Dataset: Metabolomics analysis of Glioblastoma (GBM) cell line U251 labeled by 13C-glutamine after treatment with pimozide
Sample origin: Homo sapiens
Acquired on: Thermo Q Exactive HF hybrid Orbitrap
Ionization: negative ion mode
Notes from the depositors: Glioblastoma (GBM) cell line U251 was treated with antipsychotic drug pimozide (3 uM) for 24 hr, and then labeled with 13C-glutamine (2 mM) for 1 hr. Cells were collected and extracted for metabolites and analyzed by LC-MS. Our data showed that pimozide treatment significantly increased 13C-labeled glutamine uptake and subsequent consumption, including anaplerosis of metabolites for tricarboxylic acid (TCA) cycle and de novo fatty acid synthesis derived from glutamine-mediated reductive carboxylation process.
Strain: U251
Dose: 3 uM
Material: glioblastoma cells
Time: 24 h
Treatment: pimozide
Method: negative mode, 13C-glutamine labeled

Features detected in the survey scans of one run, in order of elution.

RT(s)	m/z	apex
733	227.985	4.3e5
733	244.995	2.9e5
734	193.017	9.2e5
734	207.033	2.2e5
734	337.057	2.0e5
734	207.049	1.1e6
734	224.989	8.3e5
734	187.043	8.1e5
734	267.016	7.0e5
734	304.962	3.5e5
734	96.976	2.8e5
734	397.025	2.4e5
734	171.066	1.8e5
735	150.011	4.0e5
735	148.011	2.9e5
735	269.012	2.0e5
736	60.016	3.8e5
739	302.966	3.8e5
740	210.931	4.0e5
740	208.934	8.1e5
740	155.874	1.8e5
742	300.023	4.1e5
742	358.989	2.9e5
743	356.993	1.1e6
743	279.016	5.5e5
743	260.965	5.5e5
743	262.962	3.2e5
743	297.026	1.2e6
743	339.053	4.6e5
744	337.057	2.0e5
744	357.994	2.4e5
744	397.025	2.8e5
745	228.980	1.0e6
754	208.934	4.5e5
754	248.973	4.0e5
754	301.017	3.2e5
754	157.872	2.6e5
756	60.016	4.3e5
756	155.874	3.4e5
757	211.040	4.3e5
759	72.993	2.5e5
759	61.017	2.4e5
764	131.071	2.6e5
769	182.988	4.6e5
773	96.969	9.3e5
773	288.064	2.1e5
774	215.092	2.0e5
776	204.944	2.5e5
776	195.811	1.8e5
776	184.985	2.2e5
777	197.808	2.3e5
778	255.822	3.7e5
778	257.819	3.5e5
780	158.847	3.1e5
780	210.877	1.8e5
780	164.836	1.4e6
782	159.066	2.9e5
784	233.048	2.5e5
789	131.071	3.6e5
789	144.978	2.6e5
795	143.071	1.9e5
797	186.113	1.4e6
799	254.049	6.5e5
802	160.070	2.0e5
808	115.076	5.4e5
813	182.009	5.9e5
815	189.077	3.3e5
815	243.087	2.1e5
819	202.108	2.3e5
822	274.111	2.5e5
823	159.066	2.6e5
827	202.108	2.9e5
827	261.070	3.0e5
828	183.066	6.8e5
829	154.015	3.7e5
833	223.025	1.8e5
835	460.140	1.9e5
836	455.124	3.2e5
843	455.123	3.1e5
843	460.140	2.0e5
844	179.035	4.6e5
844	91.004	1.0e6
848	487.305	2.4e5
854	119.053	2.1e5
858	173.082	1.1e6
859	171.066	1.7e6
859	127.076	2.7e5
862	202.091	1.9e5
863	187.098	9.3e5
866	145.087	2.7e5
868	236.093	2.9e5
874	190.928	3.5e5
876	259.001	2.4e5
876	207.066	4.4e5
884	178.978	3.2e5
888	200.129	4.6e5
890	182.010	1.0e6
893	173.082	1.3e6
893	261.134	2.0e5
895	199.097	2.2e5
896	573.271	6.5e5
904	134.865	1.0e6
904	132.868	9.8e5
905	136.863	3.6e5
906	525.117	2.1e5
912	121.029	7.5e5
913	257.103	2.0e5
914	227.092	4.0e5
917	237.077	1.0e6
926	255.087	2.1e5
927	209.079	1.8e5
928	249.032	4.9e5
931	229.108	2.1e5
935	171.103	3.1e5
935	93.034	2.9e5
936	237.077	2.4e5
937	256.155	4.7e5
938	145.087	1.2e6
938	227.092	8.9e5
939	221.082	2.6e5
940	209.095	1.9e5
942	173.082	4.8e5
942	185.082	8.3e5
944	138.020	4.9e5
944	231.124	2.0e5
946	166.015	1.1e6
947	288.127	3.1e5
947	237.077	2.6e5
947	213.055	2.1e5
950	173.118	2.3e5
951	257.103	1.8e5
953	160.842	3.5e5
954	276.991	3.7e5
954	162.839	3.3e5
956	216.106	2.0e5
957	291.007	4.2e5
959	250.121	2.1e5
961	243.123	2.1e5
962	245.139	2.0e5
964	241.108	2.2e5
967	329.190	5.5e5
967	506.690	2.7e5
970	173.118	2.2e5
970	211.000	2.7e5
975	159.103	6.0e5
981	257.139	2.3e5
986	239.092	2.0e5
994	308.998	5.2e5
994	207.066	3.1e5
996	239.092	2.0e5
998	264.137	2.1e5
1001	257.139	3.3e5
1002	187.098	3.3e5
1007	168.103	2.5e5
1007	323.013	3.1e5
1008	183.005	5.6e5
1008	170.987	2.0e5
1008	228.990	8.3e5
1008	231.006	3.5e5
1008	215.129	2.0e5
1008	190.994	1.8e5
1009	293.006	2.2e5
1010	159.103	5.6e5
1010	294.982	1.8e5
1010	247.001	1.0e6
1011	176.998	3.1e5
1011	208.984	2.1e5
1013	239.092	2.2e5
1013	211.097	8.2e5
1015	86.008	2.0e5
1020	215.129	1.1e6
1021	213.015	1.9e5
1025	171.103	2.3e5
1026	316.159	1.9e5
1029	310.163	7.6e5
1029	209.085	3.5e5
1029	152.035	2.5e5
1029	278.152	7.6e5
1029	355.020	3.4e5
1029	244.181	2.4e5
1030	341.004	4.9e5
1030	373.011	3.9e5
1030	241.010	2.5e5
1030	280.149	2.4e5
1030	173.118	8.6e5
1032	223.000	3.3e5
1032	326.988	3.1e5
1033	357.061	5.9e5
1034	269.081	3.0e5
1036	279.007	8.7e5
1037	401.087	2.4e5
1037	259.001	2.5e5
1038	248.997	2.6e5
1042	246.981	1.2e6
1043	244.137	9.9e5
1046	358.994	3.0e5
1048	188.952	1.8e5
1049	238.995	5.0e5
1049	307.000	2.2e5
1050	310.996	3.8e5
1050	240.990	4.5e5
1050	218.988	3.4e5
1050	260.997	3.0e5
1050	220.984	2.2e5
1051	229.144	6.3e5
1052	194.988	2.7e5
1052	130.992	2.2e5
1053	391.000	3.1e5
1053	330.174	2.9e5
1054	268.985	2.5e5
1055	296.998	1.4e6
1057	173.118	3.4e5
1060	339.008	2.8e5
1060	235.097	2.2e5
1061	144.992	1.8e5
1062	94.995	2.4e5
1063	278.987	5.2e5
1063	269.139	3.0e5
1063	281.003	2.4e5
1063	324.992	2.2e5
1063	262.993	2.3e5
1063	220.984	2.1e5
1063	305.082	3.4e5
1064	303.007	2.2e5
1065	245.002	2.2e5
1065	405.017	2.6e5
1065	289.069	7.8e5
1066	423.007	2.4e5
1066	227.129	3.4e5
1067	287.012	2.6e5
1067	329.004	3.1e5
1068	259.001	3.0e5
1069	326.988	1.9e5
1070	240.990	1.0e6
1071	291.007	3.2e5
1071	272.997	2.2e5
1072	207.103	3.5e5
1072	255.066	3.3e5
1073	315.181	2.2e5
1075	283.001	2.1e5
1075	282.982	4.7e5
1075	328.987	2.5e5
1075	234.983	2.0e5
1076	256.985	1.4e6
1078	243.160	6.8e5
1079	258.981	6.5e5
1080	305.003	4.9e5
1080	361.011	3.5e5
1083	318.982	2.6e5
1084	356.997	4.0e5
1084	296.978	2.6e5
1084	320.997	3.9e5
1085	300.991	2.4e5
1086	346.994	3.3e5
1087	314.988	1.4e6
1088	209.155	7.3e5
1088	321.132	3.1e5
1088	353.004	1.9e5
1088	177.092	9.4e5
1090	274.976	9.0e5
1090	191.108	8.1e5
1095	379.000	3.9e5
1097	338.988	3.4e5
1098	374.986	2.3e5
1101	146.966	3.4e5
1102	241.144	6.3e5
1102	325.009	2.6e5
1103	322.994	3.5e5
1104	293.176	3.1e5
1108	323.150	3.1e5
1109	337.010	1.8e5
1114	134.865	3.8e5
1114	343.000	2.7e5
1115	132.868	3.9e5
1122	355.000	2.4e5
1127	224.093	2.1e5
1127	195.139	1.9e5
1127	239.129	1.4e6
1133	293.175	1.8e5
1135	372.989	2.1e5
1136	210.077	3.2e5
1148	253.083	4.2e5
1160	275.165	4.3e5
1194	233.154	1.1e6
1204	118.924	6.4e5
1205	117.929	2.1e5
1224	249.149	2.1e5
1232	86.008	2.0e5
1244	387.156	4.2e5
1261	387.156	2.8e5
1266	182.989	1.1e6
1269	228.994	5.4e5
1299	398.233	4.0e5
1303	146.966	1.9e5
1307	68.014	2.5e5
1307	86.008	2.5e5
1309	98.939	7.8e5
1310	117.919	2.5e5
1311	142.929	4.4e5
1311	101.934	1.7e6
1313	145.923	9.4e5
1314	377.272	4.6e5
1315	113.926	4.2e5
1315	312.836	2.3e5
1316	116.921	9.3e5
1316	141.924	5.8e5
1317	86.008	1.9e5
1319	136.892	6.8e5
1319	355.158	6.0e5
1319	135.895	2.2e5
1327	99.926	1.4e6
1327	158.939	2.8e5
1327	135.971	1.1e6
1327	92.928	7.7e5
1327	94.925	5.7e5
1327	119.947	4.3e5
1327	146.966	3.3e5
1327	100.961	2.6e5
1327	68.996	2.5e5
1327	510.880	1.7e6
1327	149.994	1.5e6
1327	329.844	1.5e6
1327	166.926	1.4e6
1327	333.839	1.2e6
1327	125.900	1.2e6
1327	134.047	1.0e6
1327	578.868	1.0e6
1327	231.945	1.0e6
1327	232.763	9.0e5
1327	170.944	8.3e5
1327	296.890	8.3e5
1327	233.943	7.0e5
1327	234.761	6.7e5
1327	512.877	5.6e5
1327	364.877	5.5e5
1327	227.793	5.4e5
1327	230.766	5.4e5
1327	646.857	4.9e5
1327	298.887	4.9e5
1327	432.864	4.7e5
1327	159.869	4.4e5
1327	333.938	4.3e5
1327	500.851	3.9e5
1327	335.837	3.5e5
1327	388.921	3.5e5
1327	228.902	3.4e5
1327	320.934	3.4e5
1327	580.865	3.3e5
1327	401.925	3.2e5
1327	456.909	3.2e5
1327	218.988	3.1e5
1327	139.002	3.1e5
1327	524.895	3.1e5
1327	113.981	3.0e5
1327	265.950	3.0e5
1327	366.874	2.9e5
1327	168.924	2.8e5
1327	172.941	2.7e5
1327	502.849	2.6e5
1327	250.994	2.6e5
1327	236.758	2.6e5
1327	568.838	2.5e5
1327	592.883	2.4e5
1327	434.861	2.4e5
1327	400.909	2.4e5
1327	109.986	2.3e5
1327	127.897	2.3e5
1327	197.963	2.0e5
1327	200.998	2.0e5
1327	230.899	2.0e5
1327	469.911	2.0e5
1327	187.839	1.9e5
1327	648.853	1.9e5
1327	570.837	1.8e5
1327	398.950	1.6e6
1327	466.937	1.5e6
1327	138.860	1.5e6
1327	262.975	1.4e6
1327	100.904	1.1e6
1327	534.924	9.3e5
1327	656.885	8.9e5
1327	367.906	8.7e5
1327	339.911	8.2e5
1327	435.893	7.4e5
1327	475.885	6.1e5
1327	602.912	6.0e5
1327	194.989	5.8e5
1327	724.872	4.1e5
1327	148.924	3.3e5
1327	86.008	3.0e5
1327	332.921	2.9e5
1327	128.960	2.8e5
1327	543.873	2.6e5
1327	670.899	2.5e5
1327	144.894	2.4e5
1327	468.898	2.4e5
1327	621.303	2.3e5
1327	503.881	2.3e5
1327	536.888	2.2e5
1327	407.899	2.0e5
